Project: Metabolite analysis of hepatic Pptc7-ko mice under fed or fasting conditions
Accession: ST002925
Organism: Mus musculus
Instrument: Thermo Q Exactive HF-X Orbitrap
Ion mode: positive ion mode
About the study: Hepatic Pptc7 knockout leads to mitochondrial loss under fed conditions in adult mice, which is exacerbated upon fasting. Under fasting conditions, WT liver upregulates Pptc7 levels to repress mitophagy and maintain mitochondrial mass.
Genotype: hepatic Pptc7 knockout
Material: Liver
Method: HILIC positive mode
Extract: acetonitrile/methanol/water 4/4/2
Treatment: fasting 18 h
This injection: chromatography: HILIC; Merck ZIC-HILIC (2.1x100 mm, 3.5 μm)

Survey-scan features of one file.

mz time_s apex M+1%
123.1169 1416 3.4e5 -
68.0501 1418 3.5e6 -
126.0938 1419 7.2e5 -
122.9897 1420 1.6e6 -
123.9963 1420 1.5e6 -
125.0841 1421 3.6e6 -
72.0689 1423 1.0e6 -
100.0397 1425 2.1e6 -
92.0374 1425 1.9e6 -
84.0562 1425 1.7e6 -
95.0564 1425 7.4e5 -
91.0296 1425 4.9e5 -
178.1086 1426 3.1e6 -
110.0716 1426 7.8e5 -
257.2472 1426 4.8e5 -
239.2367 1426 4.0e5 -
124.1599 1426 3.1e5 -
175.0978 1426 6.8e5 -
69.0454 1426 3.9e5 -
125.0841 1427 3.2e6 -
113.0713 1427 3.7e5 -
98.0479 1428 3.1e6 -
122.9897 1428 1.7e6 -
123.9982 1428 1.6e6 -
82.0044 1428 4.6e5 -
99.0557 1429 3.3e6 -
123.4145 1429 8.0e5 -
122.7459 1429 7.8e5 -
124.4263 1429 6.7e5 -
126.0938 1431 8.2e5 -
99.0557 1432 3.1e6 -
84.0562 1432 1.3e6 -
148.0743 1432 2.8e5 -
148.0867 1433 8.5e5 -
160.0743 1433 5.7e5 -
106.0403 1433 4.9e5 -
147.0663 1433 3.5e5 -
98.0479 1433 3.4e6 -
95.0608 1433 1.2e6 -
122.0714 1433 9.5e5 -
97.0765 1433 8.4e5 -
96.0687 1433 8.3e5 -
123.0555 1433 6.7e5 -
175.0977 1433 5.0e5 -
200.0929 1433 3.8e5 -
100.0397 1434 2.1e6 -
71.0498 1435 3.5e5 -
98.0479 1437 3.1e6 -
124.0144 1437 3.2e5 -
123.1504 1437 3.2e5 -
99.0751 1439 3.8e5 -
123.1170 1439 4.0e5 -
99.0557 1440 3.3e6 -
140.0579 1443 3.3e6 -
84.0562 1443 1.5e6 -
70.0658 1444 7.1e5 -
81.0705 1445 8.4e5 -
122.9920 1446 1.2e6 -
123.9986 1446 9.5e5 -
98.0479 1448 3.3e6 -
123.0556 1448 6.3e5 -
148.0744 1448 3.1e5 -
123.1505 1448 3.2e5 -
71.0497 1449 3.1e5 -
68.0501 1450 3.1e6 -
100.0397 1450 2.1e6 -
95.0244 1450 7.4e5 -
123.0553 1450 5.6e5 -
83.0609 1451 1.8e6 -
115.0758 1451 7.0e5 -
88.0762 1451 4.8e5 -
99.0557 1452 3.1e6 -
122.9923 1453 1.2e6 -
123.0076 1453 5.0e5 -
124.0144 1453 4.0e5 -
123.1681 1454 3.1e6 7
124.1768 1454 2.8e6 -
82.1014 1454 8.7e5 -
101.0601 1454 6.6e5 -
82.0043 1454 5.4e5 -
122.9898 1454 2.1e6 -
123.9963 1454 2.0e6 -
83.0609 1456 2.3e6 5
148.0867 1456 9.9e5 -
122.0713 1456 9.1e5 -
160.0743 1456 6.6e5 -
106.0403 1456 4.9e5 -
119.0605 1456 4.4e5 -
147.0664 1456 3.3e5 -
123.0554 1456 5.8e5 -
123.9989 1458 9.3e5 -
122.7455 1458 8.3e5 -
123.4141 1458 8.2e5 -
123.7499 1458 6.5e5 -
82.0056 1458 3.6e5 -
125.0841 1458 3.2e6 -
101.0601 1458 6.9e5 -
124.0620 1458 3.1e5 -
125.0840 1461 3.5e6 -
123.0556 1461 6.8e5 -
160.0743 1461 5.8e5 -
93.0452 1462 2.1e6 -
221.1030 1462 3.3e5 -
98.0479 1464 3.6e6 -
83.0501 1464 9.3e5 -
68.0501 1465 3.2e6 -
96.0687 1465 8.7e5 -
175.0977 1465 6.5e5 -
148.0744 1465 3.5e5 -
133.0588 1465 3.3e5 -
123.7502 1465 3.3e5 -
125.0841 1466 3.3e6 -
99.0557 1466 3.3e6 -
126.0938 1466 6.1e5 -
83.0609 1468 3.0e6 -
122.0714 1468 1.2e6 -
97.0765 1468 1.0e6 -
188.0930 1468 2.8e5 -
123.4144 1469 5.1e5 -
124.4260 1469 4.3e5 -
123.1047 1469 3.8e5 -
123.1681 1469 1.9e6 -
124.1769 1469 1.6e6 -
123.0076 1470 4.6e5 -
124.0142 1470 3.8e5 -
98.0479 1471 3.2e6 -
122.7460 1473 7.3e5 -
123.4142 1473 7.1e5 -
123.7498 1473 4.4e5 -
122.9895 1473 1.3e6 -
82.1014 1473 7.0e5 -
123.9962 1474 1.1e6 -
126.0937 1474 5.9e5 -
123.0552 1475 5.9e5 -
123.1519 1476 4.1e5 -
124.1601 1476 3.6e5 -
98.0479 1476 3.4e6 -
126.0938 1476 6.7e5 -
123.4143 1477 6.8e5 -
124.1126 1478 3.2e5 -
125.0841 1479 3.5e6 -
124.1768 1479 1.0e6 -
123.0556 1479 6.0e5 -
123.1681 1481 1.6e6 -
122.9921 1481 1.0e6 -
82.1015 1481 5.2e5 -
100.0397 1482 2.0e6 -
83.0609 1483 2.6e6 -
95.0608 1483 1.7e6 -
84.0562 1483 1.1e6 -
96.0687 1483 8.6e5 -
148.0867 1483 8.3e5 -
69.0454 1483 5.2e5 -
148.0743 1483 3.1e5 -
123.0554 1483 5.3e5 -
160.0743 1483 5.1e5 -
135.0666 1483 2.8e5 -
123.4142 1486 8.0e5 -
122.7455 1486 7.2e5 -
99.0445 1486 3.8e5 -
100.0397 1490 1.7e6 -
123.7492 1491 5.9e5 -
123.1043 1491 4.0e5 -
83.0609 1492 1.5e6 -
100.0397 1492 1.5e6 -
124.1767 1493 1.6e6 -
123.1048 1496 3.5e5 -
83.0609 1496 1.6e6 -
123.9990 1496 8.0e5 -
84.0449 1498 3.3e6 -
